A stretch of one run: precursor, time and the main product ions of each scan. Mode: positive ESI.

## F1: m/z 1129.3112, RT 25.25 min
mz: [147.0652, 149.0444, 150.0429, 207.0320, 208.0320, 209.0103, 221.0838, 222.0847, 225.0424, 226.0432, 239.0941, 240.0955, 266.9983, 267.9991, 281.0504, 282.0509, 285.0086, 286.0086, 299.0605, 300.0609, 324.9853, 326.9649, 327.9627, 341.0171, 342.0175, 344.9761, 355.0689, 356.0696, 359.0279, 360.0269, 400.9844, 401.9854, 415.0369, 416.0364, 429.0876, 430.0889]
int: [33, 59, 5, 37, 7, 6, 100, 20, 44, 8, 21, 5, 35, 8, 92, 32, 32, 7, 41, 15, 6, 15, 6, 83, 38, 10, 88, 37, 39, 17, 19, 12, 24, 11, 13, 7]

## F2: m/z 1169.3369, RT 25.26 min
mz: [672.9612, 726.4613, 727.4576, 751.2208, 833.5067, 1119.3235, 1121.6351, 1142.8929, 1151.9635, 1152.8801]
int: [18, 15, 16, 6, 19, 22, 16, 8, 100, 30]

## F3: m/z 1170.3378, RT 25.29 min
mz: [748.6418, 809.5443, 919.8162, 1065.5836, 1113.6129, 1136.4279, 1153.8003]
int: [39, 38, 53, 67, 27, 43, 100]

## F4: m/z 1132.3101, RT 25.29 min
mz: [147.0649, 149.0445, 151.0412, 207.0313, 221.0838, 222.0844, 223.0797, 225.0423, 226.0423, 239.0946, 266.9981, 267.9997, 281.0507, 282.0512, 283.0476, 285.0109, 286.0090, 287.0035, 299.0612, 300.0611, 301.0583, 341.0168, 342.0172, 343.0140, 344.0155, 355.0691, 356.0699, 357.0666, 358.0667, 359.0276, 360.0251, 361.0256, 400.9839, 402.9818, 415.0353, 417.0315]
int: [41, 77, 12, 31, 100, 39, 35, 44, 17, 17, 29, 13, 77, 33, 41, 15, 10, 14, 29, 20, 21, 57, 35, 54, 19, 68, 48, 48, 16, 24, 11, 21, 12, 13, 13, 14]

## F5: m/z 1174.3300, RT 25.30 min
mz: [485.5344, 559.4378, 854.5757, 1078.6083, 1083.6965, 1112.9612, 1116.1899, 1156.0853]
int: [100, 33, 38, 83, 44, 67, 32, 16]

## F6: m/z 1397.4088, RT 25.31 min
mz: [163.0601, 207.0685, 223.0625, 237.0790, 238.0793, 239.0747, 281.0512, 650.5792, 658.3738, 809.9499, 933.7861, 1294.3512]
int: [6, 10, 4, 100, 14, 5, 4, 3, 3, 3, 3, 3]

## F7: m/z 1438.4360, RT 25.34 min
mz: [787.4458, 1070.3369, 1159.4819, 1183.3652, 1205.1158, 1306.5223, 1323.3510, 1347.7068, 1354.7103, 1379.2009, 1380.8925, 1421.0205, 1422.1019]
int: [25, 22, 100, 42, 39, 11, 15, 50, 63, 11, 19, 55, 38]

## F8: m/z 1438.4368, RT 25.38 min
mz: [534.9398, 715.7985, 733.4711, 783.8113, 1171.1925, 1197.8765, 1200.6062, 1210.6416, 1225.2324, 1276.4386, 1278.5441, 1293.5205, 1295.9290, 1320.5712, 1352.7727, 1356.4510, 1370.9407, 1372.9438, 1373.8461, 1378.5425, 1379.2704, 1392.6041, 1393.9867, 1396.6301, 1403.0505, 1413.5707, 1415.5419, 1419.7750, 1420.7738]
int: [37, 59, 26, 12, 38, 46, 26, 40, 61, 15, 21, 27, 42, 76, 27, 65, 29, 20, 45, 100, 15, 28, 29, 33, 14, 37, 43, 73, 71]

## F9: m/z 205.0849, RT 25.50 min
mz: [101.8925, 104.0706, 130.1342, 152.8530, 163.1480, 205.0889]
int: [28, 91, 28, 30, 34, 100]

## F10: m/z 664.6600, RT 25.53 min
mz: [295.2293, 551.3555, 552.3214, 607.4980, 608.3542, 629.4778, 646.5646, 647.4778]
int: [4, 4, 15, 18, 100, 20, 18, 11]

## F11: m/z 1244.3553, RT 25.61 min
mz: [722.9988, 1203.1324, 1227.1001, 1227.8918, 1228.7860]
int: [21, 78, 50, 100, 95]

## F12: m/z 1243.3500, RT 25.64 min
mz: [797.5811, 1060.0046, 1155.5516, 1202.8414, 1208.6337, 1210.9816, 1224.9625, 1225.9867]
int: [9, 26, 13, 8, 5, 6, 100, 51]

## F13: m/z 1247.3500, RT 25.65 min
mz: [867.6575, 960.5060, 1141.4779, 1187.4037, 1189.1055, 1209.7384, 1212.5924, 1228.7841, 1230.0541]
int: [67, 56, 22, 100, 83, 22, 52, 68, 87]

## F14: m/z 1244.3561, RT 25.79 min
mz: [349.3317, 535.3118, 571.4264, 612.4884, 856.7421, 858.5654, 866.4146, 897.6512, 905.8351, 913.1544, 963.0513, 983.8272, 1005.2557, 1052.9250, 1111.0131, 1112.9000, 1113.8522, 1160.1250, 1169.3743, 1185.6136, 1186.2671, 1187.2821, 1188.7065, 1195.2855, 1199.8041, 1209.7556, 1215.0919, 1215.9115, 1227.1115, 1227.9171, 1228.5587]
int: [9, 6, 6, 15, 4, 3, 4, 15, 5, 3, 3, 6, 6, 4, 5, 5, 5, 4, 10, 15, 5, 11, 9, 17, 10, 9, 15, 16, 100, 65, 6]

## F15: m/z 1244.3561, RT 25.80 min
mz: [337.2625, 1067.4077, 1097.6990, 1153.8562, 1184.0652, 1184.7977, 1186.1234, 1186.9259, 1194.9425, 1208.7607, 1213.0112, 1225.9469, 1226.8867]
int: [3, 3, 3, 3, 4, 5, 4, 4, 4, 3, 3, 100, 50]

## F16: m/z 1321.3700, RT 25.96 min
mz: [444.7769, 722.9844, 879.7230, 898.7513, 948.7753, 949.8525, 1215.1919, 1279.7354, 1291.8667, 1303.2719]
int: [38, 20, 52, 43, 24, 16, 69, 38, 54, 100]

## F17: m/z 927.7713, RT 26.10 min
mz: [95.0857, 140.1377, 240.9646, 326.2906, 354.3283, 452.5513, 461.5581, 616.7540, 621.4755, 622.4772, 623.4819, 645.4751, 646.4907, 910.6575]
int: [10, 8, 11, 9, 7, 8, 8, 9, 18, 15, 14, 14, 15, 100]

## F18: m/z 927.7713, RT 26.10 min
mz: [545.4893, 547.4458, 571.4630, 572.4926, 573.5701, 597.5120, 598.4702, 601.6208, 602.5254, 620.5165, 621.4553, 622.5347, 623.4862, 624.5566, 644.4703, 645.4863, 646.4426, 647.4658, 648.4916, 671.4901, 673.9434, 674.7267, 675.6215, 769.5185, 796.5773, 867.7885, 868.6924, 869.6035, 880.7316, 881.7325, 889.8707, 895.9253, 909.0107, 910.0234, 910.6573, 925.4851]
int: [4, 5, 7, 4, 5, 6, 5, 7, 10, 6, 17, 14, 7, 10, 7, 17, 23, 23, 16, 5, 6, 11, 10, 5, 8, 4, 4, 9, 5, 6, 4, 5, 8, 9, 100, 4]

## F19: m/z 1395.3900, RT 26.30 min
mz: [366.4343, 975.7909, 1143.9122, 1178.9836, 1205.8738, 1233.0691, 1285.9933, 1335.3298, 1377.0356]
int: [18, 35, 34, 15, 13, 14, 22, 15, 100]

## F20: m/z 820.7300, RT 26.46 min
mz: [519.4005, 520.4001, 521.3715, 522.3961, 523.3663, 545.4395, 546.4011, 547.4162, 548.4203, 549.3876, 573.4269, 574.4100, 575.4022, 576.4344, 577.4146, 601.5337, 602.4929, 603.4360, 785.5543, 802.6784, 803.6112]
int: [8, 31, 54, 85, 81, 6, 22, 37, 45, 49, 13, 49, 63, 14, 18, 6, 27, 45, 16, 4, 100]

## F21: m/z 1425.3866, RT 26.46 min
mz: [147.0652, 149.0445, 207.0318, 209.0108, 221.0840, 222.0854, 223.0796, 225.0425, 226.0425, 239.0947, 265.0182, 266.9986, 267.9982, 281.0504, 282.0509, 283.0493, 285.0091, 286.0101, 299.0611, 300.0652, 326.9634, 341.0170, 342.0180, 343.0162, 344.9735, 355.0692, 356.0696, 357.0674, 359.0286, 360.0258, 361.0243, 400.9829, 415.0352, 416.0342, 429.0861, 475.0025]
int: [36, 64, 44, 7, 94, 16, 10, 58, 9, 21, 9, 32, 7, 100, 24, 15, 29, 6, 43, 9, 12, 63, 22, 12, 11, 47, 20, 9, 32, 9, 7, 20, 17, 7, 7, 6]

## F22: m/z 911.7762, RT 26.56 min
mz: [105.0676, 106.9671, 125.1245, 318.3406, 355.0078, 384.9726, 411.4761, 513.2672, 628.4685, 793.4799, 851.7030]
int: [53, 66, 66, 65, 56, 62, 60, 59, 71, 72, 100]

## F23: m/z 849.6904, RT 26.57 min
mz: [547.4182, 567.4578, 569.4479, 570.4385, 571.4490, 593.4529, 595.4661, 597.4861, 599.5103, 621.4725, 623.5010, 849.6843]
int: [4, 5, 39, 1, 7, 6, 14, 2, 2, 25, 2, 100]

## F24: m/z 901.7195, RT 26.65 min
mz: [599.4505, 619.4590, 620.7352, 621.4430, 622.3974, 623.4243, 883.6753]
int: [8, 20, 5, 100, 10, 23, 5]

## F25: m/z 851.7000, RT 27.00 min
mz: [547.5177, 549.5079, 551.5234, 552.5031, 569.4791, 571.5007, 572.5464, 573.5344, 575.5305, 577.5164, 595.5115, 597.5083, 601.5487, 623.5333, 834.7732]
int: [4, 13, 3, 4, 43, 100, 3, 8, 7, 3, 87, 63, 5, 47, 3]

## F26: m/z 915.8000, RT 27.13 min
mz: [265.2806, 353.1745, 414.1831, 537.4338, 575.4616, 577.5132, 585.5492, 586.5177, 587.4144, 589.4710, 595.2350, 597.4283, 599.4179, 600.4449, 603.3339, 604.5189, 609.3901, 611.3693, 612.4880, 619.3538, 623.5381, 633.3892, 634.3859, 635.4055, 636.4308, 645.5425, 646.5400, 647.4026, 648.0967, 659.4116, 660.6593, 673.5437, 801.6587, 855.5914, 897.5875, 898.5816]
int: [6, 12, 6, 6, 9, 9, 12, 22, 6, 13, 6, 8, 16, 6, 16, 10, 15, 84, 11, 17, 6, 35, 11, 37, 11, 37, 10, 100, 11, 16, 9, 12, 7, 9, 35, 24]

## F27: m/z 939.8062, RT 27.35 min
mz: [95.0852, 156.0595, 156.0666, 361.2640, 363.3401, 491.4585, 607.7486, 641.6724]
int: [100, 49, 51, 56, 59, 74, 63, 62]

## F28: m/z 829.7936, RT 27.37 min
mz: [95.0274, 95.0847, 147.0102, 225.2212, 251.9036, 272.2939, 275.9051, 311.9278, 326.8182, 386.3063, 429.4368, 442.3792, 523.4709, 570.5453, 670.1205, 690.8060, 708.5699, 715.1689]
int: [6, 9, 4, 13, 5, 7, 4, 5, 5, 5, 4, 5, 49, 100, 4, 4, 4, 4]

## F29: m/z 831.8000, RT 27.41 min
mz: [523.4596, 524.4602, 525.4581, 549.4125, 570.5439, 571.5457, 572.5172, 575.4400, 577.5216, 603.5791, 813.7324, 814.8167]
int: [11, 33, 33, 9, 24, 84, 100, 18, 7, 6, 5, 8]

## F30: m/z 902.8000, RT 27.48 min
mz: [601.5224, 602.5029, 603.4880, 604.4833, 605.4790, 867.6939, 884.9743, 885.7407]
int: [30, 95, 100, 35, 34, 8, 14, 71]

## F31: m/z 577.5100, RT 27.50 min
mz: [120.9966, 123.0006, 125.0769, 135.0003, 137.0215, 139.0297, 149.0351, 151.0530, 161.0835, 163.0367, 165.0553, 175.0852, 177.0604, 221.1230, 237.1796, 238.1914, 239.1555, 240.1636, 245.1449, 246.1536, 247.1579, 263.1068, 264.1573, 265.1662, 266.1536, 313.1844, 314.1945, 319.1983, 320.1935, 321.1987, 502.4127, 503.4021]
int: [9, 8, 3, 17, 10, 4, 12, 10, 3, 9, 7, 3, 7, 6, 5, 4, 49, 7, 7, 7, 24, 15, 17, 100, 6, 27, 11, 18, 26, 18, 7, 12]

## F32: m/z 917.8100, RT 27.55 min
mz: [309.1636, 562.1011, 577.4732, 578.6500, 579.4086, 589.3107, 591.4476, 595.6361, 599.6364, 600.5579, 601.5963, 603.5983, 608.4485, 610.6069, 611.3744, 613.4158, 614.6485, 618.5007, 620.6025, 634.7998, 635.4481, 637.6686, 638.4994, 647.5355, 649.5690, 652.4744, 653.5845, 655.7648, 661.4842, 675.6309, 815.9276, 857.8201, 884.7596, 886.6855, 899.8830, 900.6251]
int: [16, 24, 100, 48, 18, 10, 28, 15, 28, 23, 37, 17, 12, 39, 17, 94, 45, 13, 12, 35, 88, 29, 13, 79, 20, 11, 17, 9, 45, 21, 35, 64, 15, 36, 46, 27]

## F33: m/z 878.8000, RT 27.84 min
mz: [577.4924, 578.5134, 579.4673, 603.5330, 604.5212, 605.4889, 861.0090, 861.7177]
int: [33, 100, 98, 16, 55, 65, 4, 21]

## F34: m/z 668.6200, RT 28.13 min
mz: [369.2557, 370.2443, 371.2600, 651.5309]
int: [47, 100, 78, 8]

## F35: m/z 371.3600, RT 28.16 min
mz: [135.0053, 136.0253, 146.9464, 148.0269, 149.1276, 150.0489, 161.0326, 162.0667, 163.1032, 175.1147, 176.1100, 189.1064, 190.1356, 203.2066, 204.1161, 206.1336, 215.1318, 216.1734, 217.1541, 219.1715, 220.1616, 229.1966, 230.1422, 234.2320, 243.1800, 244.1713, 245.1649, 248.2859, 257.1523, 258.1935, 259.1752, 260.1990, 261.1897, 274.1982, 288.2686, 314.3303]
int: [38, 32, 36, 30, 32, 29, 33, 45, 28, 31, 33, 25, 38, 29, 38, 27, 27, 45, 24, 21, 23, 21, 48, 36, 43, 100, 38, 25, 22, 53, 45, 61, 22, 49, 48, 22]

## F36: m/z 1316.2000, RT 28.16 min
mz: [983.5585, 1182.9745, 1183.7163, 1184.8927, 1224.6411, 1226.8491, 1256.2310, 1263.0067, 1267.0608, 1281.0081, 1297.9550, 1298.9191]
int: [3, 16, 8, 8, 5, 15, 4, 7, 18, 22, 100, 28]

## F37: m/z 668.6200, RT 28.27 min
mz: [369.3422, 370.3120, 371.3218, 651.5836]
int: [30, 100, 57, 3]

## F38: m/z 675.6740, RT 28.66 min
mz: [219.2437, 305.1846, 306.2607, 307.2639, 308.2132, 369.2358, 370.3790, 371.3224]
int: [4, 95, 100, 43, 5, 69, 11, 4]

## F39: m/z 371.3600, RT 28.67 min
mz: [95.0391, 135.0322, 136.0022, 147.0775, 148.0620, 149.0884, 150.0472, 161.0750, 162.0757, 163.0880, 175.1267, 176.1042, 189.1824, 190.0927, 202.1101, 203.1543, 204.1171, 205.1648, 206.1482, 215.1170, 216.1501, 217.1296, 220.1638, 230.1567, 234.2020, 243.1856, 244.1809, 245.2030, 258.2157, 259.2126, 260.2200, 261.2151, 273.2727, 274.2275, 275.2404, 288.2356]
int: [22, 36, 29, 31, 37, 34, 27, 36, 37, 25, 24, 38, 22, 33, 22, 24, 32, 22, 26, 25, 44, 21, 30, 25, 32, 43, 100, 43, 57, 44, 59, 27, 21, 48, 22, 40]

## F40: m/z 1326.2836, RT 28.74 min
mz: [717.6627, 1054.9606, 1073.4788, 1269.7867, 1271.1375, 1279.1084, 1279.9056, 1281.3402, 1296.9979, 1297.7273]
int: [22, 38, 36, 66, 36, 82, 100, 42, 100, 52]

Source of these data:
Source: Homo sapiens
MS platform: LTQ Velos ETD
Sample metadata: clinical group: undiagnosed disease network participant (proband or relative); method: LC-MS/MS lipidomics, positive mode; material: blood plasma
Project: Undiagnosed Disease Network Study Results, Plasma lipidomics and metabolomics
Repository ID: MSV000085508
